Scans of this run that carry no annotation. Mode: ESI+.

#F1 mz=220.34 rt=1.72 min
60.10 5
82.15 4
83.13 14
84.13 13
110.17 5
111.15 14
115.09 2
126.18 7
128.20 18
133.22 3
170.25 29
188.28 5
188.29 4
220.31 10
220.33 4
220.35 100
220.39 17

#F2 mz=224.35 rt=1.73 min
57.00 8
73.01 6
91.04 4
93.16 15
98.07 9
114.08 100
121.18 5
132.11 17
142.10 56
160.13 23
165.22 10
224.35 35
224.39 48

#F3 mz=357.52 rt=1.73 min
69.10 2
86.18 4
115.15 2
127.16 2
146.84 3
146.85 3
173.55 4
189.28 4
282.40 9
283.41 12
297.44 12
305.40 4
310.42 16
311.43 9
313.81 2
323.40 5
323.43 4
340.44 7
342.48 6
357.47 3
357.50 8
357.52 100
357.56 3

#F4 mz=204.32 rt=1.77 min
55.11 5
84.13 10
86.18 5
98.16 8
109.17 6
115.09 4
126.18 10
137.20 11
138.19 14
144.21 7
157.20 6
158.20 7
158.24 37
173.54 12
186.25 59
187.28 5
204.28 38
204.30 17
204.34 100

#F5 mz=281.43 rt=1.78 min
74.10 2
178.26 3
194.31 3
221.35 2
224.31 3
236.36 5
245.37 48
263.40 25
281.39 5
281.43 100
281.47 3
281.47 2

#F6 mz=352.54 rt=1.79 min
74.13 66
85.11 5
88.16 19
98.16 14
112.19 21
118.20 100
132.23 16
142.23 13
160.26 17
173.54 9
174.29 33
320.49 15
335.46 13
352.50 8
352.52 39
352.55 29
352.56 13

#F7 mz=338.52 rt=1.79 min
60.10 11
69.10 4
85.11 7
87.13 24
98.16 16
127.16 4
130.22 67
146.23 18
160.26 19
173.55 11
288.43 16
306.46 100
321.43 25
321.46 16
338.46 15
338.50 59
338.51 34
338.53 96
338.57 18

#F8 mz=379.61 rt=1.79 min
71.16 5
105.14 5
138.19 5
204.28 4
232.31 81
233.31 12
250.33 100
251.34 16
318.43 5
379.53 12
379.57 10

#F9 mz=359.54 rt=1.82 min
63.07 2
84.16 5
120.93 2
129.23 6
152.14 2
173.55 4
186.28 4
227.36 16
252.31 2
260.76 2
271.40 19
300.46 9
307.39 3
325.41 4
343.44 4
344.50 6
359.44 3
359.48 6
359.52 8
359.54 100
359.56 3
359.62 4

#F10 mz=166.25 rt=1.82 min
77.91 2
87.13 2
93.15 2
106.17 4
108.15 6
120.16 15
120.20 8
122.18 20
123.19 17
134.19 7
136.17 2
138.23 6
140.21 5
143.11 9
148.17 3
148.22 4
148.26 10
151.21 20
164.11 2
166.19 2
166.21 8
166.25 100
166.29 12
166.32 13

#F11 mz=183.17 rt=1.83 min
57.00 13
73.01 22
91.04 12
114.08 100
119.09 8
123.20 7
132.11 61
142.10 12
155.14 7
160.13 19
183.29 5

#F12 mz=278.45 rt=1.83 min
85.11 1
116.19 1
136.21 2
149.17 2
151.21 2
166.25 4
201.25 1
214.13 1
219.27 6
261.38 2
278.38 2
278.41 20
278.45 100
278.49 6

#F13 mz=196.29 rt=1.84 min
116.08 8
120.16 11
122.18 10
123.19 12
124.20 9
134.19 6
151.21 23
156.26 10
166.25 100
180.32 6

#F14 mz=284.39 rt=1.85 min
70.13 6
127.16 3
146.85 4
146.86 3
178.26 5
186.30 9
225.35 5
238.34 6
258.03 3
266.37 9
284.39 13
284.43 42
284.47 100
284.58 50

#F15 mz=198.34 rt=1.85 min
116.08 7
120.16 11
122.18 11
123.19 13
124.20 11
134.19 4
151.21 23
152.29 5
156.26 14
166.25 100
180.32 6
198.22 5
198.27 4
198.31 8
198.35 24
198.38 5

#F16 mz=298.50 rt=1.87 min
69.10 4
73.10 4
80.13 7
83.17 9
95.18 9
97.12 5
126.18 22
127.16 24
137.23 10
139.18 3
157.20 4
168.27 21
173.54 7
183.25 8
186.30 59
213.29 16
280.40 6
280.47 34
298.42 9
298.44 11
298.46 60
298.50 100

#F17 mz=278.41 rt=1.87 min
127.16 1
149.17 2
149.18 1
151.21 2
166.25 4
173.54 1
201.25 2
214.13 1
219.27 5
232.33 1
260.35 3
260.39 1
278.38 5
278.41 21
278.45 100
278.49 6

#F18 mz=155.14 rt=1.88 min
67.12 6
73.01 100
73.15 5
81.15 7
91.04 84
95.14 9
109.07 21
109.17 4
109.21 4
114.08 100
114.20 20
127.20 5
132.11 65
155.14 8
155.22 6
155.31 14

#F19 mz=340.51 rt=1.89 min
85.11 6
97.12 4
112.15 3
136.21 6
173.54 9
185.89 3
223.33 12
260.35 6
277.39 8
278.38 6
322.41 6
322.48 7
323.44 25
324.43 8
340.44 6
340.47 31
340.51 100
340.55 54
340.58 23
340.60 7

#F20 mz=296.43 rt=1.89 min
80.13 11
83.17 21
95.18 15
97.12 11
99.14 10
126.18 45
127.16 35
137.23 15
139.18 7
155.19 7
157.21 7
168.27 36
173.54 22
181.23 9
186.30 100
199.26 11
213.29 32
240.40 10
264.38 9
280.40 9
280.43 11
280.47 79
281.39 10

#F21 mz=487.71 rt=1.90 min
73.10 4
79.95 4
83.01 4
85.11 9
97.12 4
124.93 4
127.16 6
129.18 8
173.54 23
173.55 8
222.30 9
238.34 6
327.58 24
343.46 5
347.42 4
373.46 4
407.50 10
407.54 5
417.50 5
417.53 7
419.56 9
420.56 6
425.53 6
435.49 4
435.52 14
435.56 11
447.99 5
451.62 9
452.62 8
453.55 23
453.59 11
455.65 7
487.67 4
487.71 100

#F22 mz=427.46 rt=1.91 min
85.19 2
101.16 2
111.15 3
129.18 3
147.21 2
212.27 2
213.30 2
241.36 3
244.32 2
253.37 2
269.38 40
270.38 4
271.40 18
272.40 2
285.39 4
299.42 6
300.43 2
427.46 100

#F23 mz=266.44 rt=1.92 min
85.11 2
113.14 2
136.20 6
162.24 13
164.31 6
173.55 3
188.24 10
206.27 10
206.32 5
248.34 3
248.37 4
248.41 3
249.37 4
266.35 15
266.37 7
266.39 4
266.40 27
266.44 100
266.47 19

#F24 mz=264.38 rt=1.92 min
84.13 13
85.11 4
94.12 3
109.14 2
112.15 3
126.18 25
127.16 6
137.16 14
139.18 2
140.17 2
145.21 5
154.20 23
155.19 3
167.20 4
169.22 28
172.23 10
173.54 5
179.21 5
185.23 3
190.31 6
196.25 8
199.26 6
214.28 9
218.33 9
232.31 12
232.35 5
246.36 7
246.39 6
264.38 86
264.42 100
264.46 49

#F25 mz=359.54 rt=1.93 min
66.07 2
84.16 4
86.15 5
114.02 2
127.16 3
129.23 7
146.83 2
146.84 2
146.85 4
146.86 3
163.24 5
173.54 5
182.02 2
194.94 3
227.36 15
261.33 4
265.33 3
271.40 18
279.36 6
300.47 8
307.38 3
325.41 7
325.45 5
342.46 4
344.50 5
359.44 3
359.52 13
359.54 100

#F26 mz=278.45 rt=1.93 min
97.12 1
127.16 1
149.17 3
151.21 3
162.25 1
166.25 5
173.54 2
201.25 1
214.13 1
219.27 8
232.33 1
260.35 3
260.39 1
261.38 2
278.38 4
278.41 18
278.45 100
278.49 7

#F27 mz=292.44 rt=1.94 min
85.11 1
96.18 6
104.13 1
115.15 1
159.22 3
173.54 2
191.26 2
214.30 2
233.31 3
246.39 2
251.29 4
256.39 2
257.35 2
274.38 3
274.41 18
275.37 5
292.41 14
292.44 100
292.48 44
292.52 2

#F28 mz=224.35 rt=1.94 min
57.00 8
73.01 5
79.13 5
93.16 14
98.07 9
114.08 100
121.18 6
132.11 18
142.10 58
160.13 23
165.22 10
224.35 31
224.36 4
224.39 49

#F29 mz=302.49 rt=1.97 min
62.12 5
81.15 7
102.19 100
123.24 27
302.44 7
302.50 80

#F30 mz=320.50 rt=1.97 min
126.15 2
164.31 3
173.54 6
180.28 5
181.28 5
201.25 1
206.32 3
215.27 1
257.35 4
275.37 3
275.41 4
285.34 2
285.37 2
302.46 4
303.40 3
303.43 10
320.43 4
320.47 37
320.50 100
320.54 4

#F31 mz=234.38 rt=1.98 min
59.11 27
87.13 24
107.19 25
122.18 24
126.18 22
127.10 28
140.21 42
146.85 17
146.86 14
149.24 34
173.15 17
177.24 22
177.28 40
178.23 14
178.25 29
191.31 37
201.30 23
209.33 23
219.29 34
219.33 100
220.31 79

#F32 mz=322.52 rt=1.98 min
97.12 1
122.22 1
123.23 4
126.18 2
127.16 1
138.19 9
144.21 2
168.23 2
186.26 2
192.36 3
287.39 1
304.49 1
305.42 3
305.45 2
322.45 6
322.46 2
322.48 16
322.52 100

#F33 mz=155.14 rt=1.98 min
67.12 6
73.01 90
73.15 5
81.15 6
91.04 72
95.14 9
109.07 10
109.17 4
114.08 100
114.20 18
127.20 4
132.10 26
155.22 5
155.31 6

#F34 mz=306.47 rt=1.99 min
85.11 1
96.18 14
97.12 1
119.20 2
137.20 6
171.31 2
173.54 2
173.55 2
191.26 2
227.12 1
228.36 3
256.39 4
261.38 2
265.38 2
274.42 15
289.40 4
306.44 12
306.47 100
306.51 29

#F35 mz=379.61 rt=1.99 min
71.16 8
105.14 6
204.28 5
232.31 85
233.31 15
250.33 100
251.34 17
362.48 7
379.53 15
379.57 13

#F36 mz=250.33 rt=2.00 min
99.08 2
105.14 15
168.13 2
176.28 4
177.25 4
190.27 3
190.31 4
203.27 4
204.28 18
204.30 3
205.30 7
209.15 2
232.29 3
232.31 46
232.33 8
232.36 5
250.33 16
250.36 27
250.37 5
250.39 100
250.43 56

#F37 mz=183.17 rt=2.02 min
57.00 14
73.01 21
91.04 12
114.08 100
119.09 9
123.20 8
124.20 5
132.11 60
142.10 12
155.14 6
160.13 21

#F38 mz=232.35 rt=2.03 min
69.10 4
83.13 11
84.13 10
85.11 31
98.16 17
99.14 21
105.14 5
106.07 3
111.15 10
126.18 14
128.20 14
138.19 19
140.21 15
150.09 8
150.10 3
154.20 4
168.12 6
196.29 7
214.32 8
215.26 4
232.31 12
232.35 13
232.36 100
232.38 13
232.40 19

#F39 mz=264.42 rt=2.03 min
84.13 8
112.19 5
126.18 8
128.20 6
131.14 3
133.15 2
137.16 3
145.21 6
150.28 4
154.20 4
169.22 6
173.54 8
203.23 2
214.32 5
218.33 5
232.35 7
246.36 9
246.39 5
247.35 5
264.38 62
264.42 100
264.46 35

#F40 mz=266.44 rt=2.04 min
85.11 1
173.54 3
180.32 2
188.24 1
198.31 4
204.30 2
206.32 3
206.36 2
222.41 5
248.34 3
248.37 4
248.41 2
249.37 3
266.37 5
266.39 7
266.40 20
266.44 100
266.48 11

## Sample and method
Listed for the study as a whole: Synechococcus, environmental samples
MS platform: Orbitrap ID-X
Method: Orbitrap ID-X, positive mode, MS2
Extract: PPL solid-phase extraction
Project: DOM Interlab-LCMS 2021 - lab13
MassIVE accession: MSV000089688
